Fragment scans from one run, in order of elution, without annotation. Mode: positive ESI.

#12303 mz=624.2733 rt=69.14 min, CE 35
{"mz": [477.3226,478.3004,495.2086],
 "intensity": [10000,2289,443]}

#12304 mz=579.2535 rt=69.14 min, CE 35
{"mz": [281.0894,300.1986,339.2641,356.3137,364.1299,365.1633,366.2271,368.3168,385.2073,386.3201,392.1447,394.1259,404.3439,405.3038,410.2902,411.2063,415.3858,427.2272,433.3106,450.2582,451.2467,453.3120,516.2809,519.3014,520.3978,533.2757,534.3099,544.3727,561.4134,562.3252],
 "intensity": [1215,2030,501,522,917,424,492,1105,2732,456,617,687,1259,851,1088,1707,510,1565,6069,1616,618,473,722,917,401,445,1411,750,2854,10000]}

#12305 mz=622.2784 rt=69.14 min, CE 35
{"mz": [475.3399],
 "intensity": [10000]}

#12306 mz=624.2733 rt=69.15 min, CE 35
{"mz": [477.5237,478.3524,479.3596,496.2131],
 "intensity": [3779,10000,1703,419]}

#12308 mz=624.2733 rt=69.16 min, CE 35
{"mz": [477.2935],
 "intensity": [10000]}

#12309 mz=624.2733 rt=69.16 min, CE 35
{"mz": [477.3452,478.3445,495.1846],
 "intensity": [10000,2520,437]}

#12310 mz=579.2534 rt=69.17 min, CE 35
{"mz": [281.2167,298.1724,300.1794,322.2052,339.4146,348.2194,356.1818,364.3632,366.1570,368.2004,374.2756,385.1885,392.3000,394.2275,404.3425,405.3657,409.3229,410.2377,411.1787,415.3270,427.2809,432.6648,433.2790,450.2675,451.3347,516.3993,519.3553,520.4231,534.4142,543.3646,544.3305,561.4141,562.3998],
 "intensity": [1139,496,1836,446,454,513,779,581,761,1407,437,3086,838,602,1199,450,516,1364,1777,497,1445,567,6270,2111,407,636,958,620,1140,429,798,2510,10000]}

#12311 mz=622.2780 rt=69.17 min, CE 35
{"mz": [475.3470],
 "intensity": [10000]}

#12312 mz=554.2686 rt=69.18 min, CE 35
{"mz": [181.0437,279.1743,310.2316,405.3637,406.4924,407.3374,425.1338,479.3561],
 "intensity": [992,441,470,588,1519,10000,4199,1421]}

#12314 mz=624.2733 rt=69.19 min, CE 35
{"mz": [477.3092],
 "intensity": [10000]}

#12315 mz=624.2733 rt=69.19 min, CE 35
{"mz": [477.3108,478.3298],
 "intensity": [10000,2358]}

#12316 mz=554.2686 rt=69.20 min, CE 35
{"mz": [180.9535,405.3687,407.2302,425.1423,479.2869],
 "intensity": [820,431,10000,4016,1394]}

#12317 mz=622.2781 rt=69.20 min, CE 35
{"mz": [475.3004],
 "intensity": [10000]}

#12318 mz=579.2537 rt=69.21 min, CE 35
{"mz": [281.0983,282.1165,298.3356,300.0717,348.1636,356.1826,364.2189,366.3184,368.2142,381.2459,383.2173,385.1749,386.3547,392.2020,394.2310,404.3034,405.3574,409.4069,410.2228,411.2645,415.2783,427.4356,433.3411,435.4061,450.3640,516.3896,518.6599,519.3708,520.4034,533.3051,534.3586,535.5590,544.3637,560.5634,561.5369,562.3431],
 "intensity": [988,447,640,2112,594,528,845,582,1685,466,599,3113,422,920,784,1292,565,753,1234,1561,406,1263,8052,434,2137,667,504,934,754,549,1897,564,1026,587,3892,10000]}

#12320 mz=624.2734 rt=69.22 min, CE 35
{"mz": [477.3025],
 "intensity": [10000]}

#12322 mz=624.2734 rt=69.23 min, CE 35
{"mz": [477.3351,478.3564,495.1780],
 "intensity": [10000,2362,421]}

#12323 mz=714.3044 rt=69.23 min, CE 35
{"mz": [238.1391,274.0833,404.7198,405.3367,423.2097,630.2499,660.4412,677.7505,678.4871,695.6434,696.3354],
 "intensity": [663,2306,786,4302,1786,2563,1248,461,900,1445,10000]}

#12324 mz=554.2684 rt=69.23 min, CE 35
{"mz": [180.9572,310.1752,407.2896,408.2740,425.1351,426.1807,479.3239,480.4609],
 "intensity": [1183,474,10000,4893,4883,1843,1221,743]}

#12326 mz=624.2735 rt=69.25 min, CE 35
{"mz": [477.3292],
 "intensity": [10000]}

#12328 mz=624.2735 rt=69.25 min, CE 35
{"mz": [477.3405,478.3095],
 "intensity": [10000,2468]}

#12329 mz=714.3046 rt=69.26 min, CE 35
{"mz": [238.1088,256.1971,274.1027,405.3072,423.3297,629.7178,630.3758,660.2613,678.1722,695.7324,696.3435],
 "intensity": [616,494,2410,5923,1503,476,2316,1589,1256,2522,10000]}

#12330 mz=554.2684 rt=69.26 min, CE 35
{"mz": [181.0003,310.2480,407.3141,408.2856,425.1315,426.2299,479.2982,480.3438],
 "intensity": [1000,540,10000,3071,4780,1196,1260,488]}

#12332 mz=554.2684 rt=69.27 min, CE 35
{"mz": [181.0113,310.1292,407.3104,425.2032,479.3912],
 "intensity": [1035,490,10000,4238,1508]}

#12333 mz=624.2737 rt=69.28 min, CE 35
{"mz": [477.2918],
 "intensity": [10000]}

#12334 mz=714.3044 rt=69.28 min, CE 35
{"mz": [238.1069,256.1134,274.0697,405.2529,423.2524,629.8642,630.4879,660.4489,678.3159,696.2132],
 "intensity": [762,508,1960,4683,1170,520,1982,1050,1138,10000]}

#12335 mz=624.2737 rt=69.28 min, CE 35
{"mz": [477.3396,478.3505,495.1821],
 "intensity": [10000,2345,495]}

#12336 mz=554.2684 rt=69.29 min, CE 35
{"mz": [180.9759,310.1839,407.2856,408.3813,425.1951,426.2804,479.3567,480.3590],
 "intensity": [1056,584,10000,3481,5024,1489,1362,553]}

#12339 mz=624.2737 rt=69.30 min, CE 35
{"mz": [477.2985],
 "intensity": [10000]}

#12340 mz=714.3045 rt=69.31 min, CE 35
{"mz": [238.0312,256.1074,274.0876,405.2667,423.1372,630.3736,660.3870,678.3759,696.2505],
 "intensity": [729,428,1891,4800,1581,2457,1027,1188,10000]}

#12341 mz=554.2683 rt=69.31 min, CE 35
{"mz": [181.0590,310.1471,407.3644,408.3275,425.1928,426.1741,479.3185,480.3552],
 "intensity": [1015,595,10000,3665,4875,1715,1302,689]}

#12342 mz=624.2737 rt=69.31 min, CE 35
{"mz": [477.3355,478.3355],
 "intensity": [10000,2240]}

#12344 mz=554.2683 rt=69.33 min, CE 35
{"mz": [180.9717,310.2057,407.2668,425.1413,479.2983],
 "intensity": [843,425,10000,3787,1412]}

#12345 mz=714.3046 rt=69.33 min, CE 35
{"mz": [238.1313,256.0595,274.1144,405.2603,422.7516,423.3624,630.4101,660.5082,678.4059,695.6198,696.3219],
 "intensity": [693,469,2196,5581,511,1205,2433,1102,1011,1450,10000]}

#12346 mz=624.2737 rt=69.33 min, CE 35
{"mz": [477.3118],
 "intensity": [10000]}

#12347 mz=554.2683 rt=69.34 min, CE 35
{"mz": [181.0285,310.1603,407.3291,408.2950,425.1688,426.1905,479.3061,480.3693],
 "intensity": [933,618,10000,4253,4880,1642,1148,685]}

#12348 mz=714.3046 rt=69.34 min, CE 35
{"mz": [238.1531,256.1325,274.1057,405.3184,423.1255,630.3376,660.3032,678.2482,696.2829,697.3184],
 "intensity": [875,481,2313,5669,2162,2411,1136,1103,10000,510]}

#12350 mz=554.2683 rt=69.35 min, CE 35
{"mz": [180.9632,407.3067,425.1338,479.4725],
 "intensity": [828,10000,4375,1538]}

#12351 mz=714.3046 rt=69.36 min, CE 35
{"mz": [238.0912,274.0857,405.4022,423.1727,630.3541,660.3725,678.3753,696.2381],
 "intensity": [632,1599,3604,1202,2400,776,1272,10000]}

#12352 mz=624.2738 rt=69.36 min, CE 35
{"mz": [477.2798],
 "intensity": [10000]}

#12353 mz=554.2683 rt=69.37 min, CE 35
{"mz": [180.9669,310.1365,407.2502,408.3102,425.1719,426.1954,479.3372,480.4112],
 "intensity": [1017,531,10000,3413,4985,1252,1324,528]}

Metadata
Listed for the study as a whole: Petroselinum crispum, blank sample
Mass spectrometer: LTQ-FT (Thermo Fisher Scientific)
Run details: cultivar: Paramount; organism: Petroselinum crispum; treatment: cultivation shelf grown, 34S labeled
Data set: LC-MS analysis of parsley
Repository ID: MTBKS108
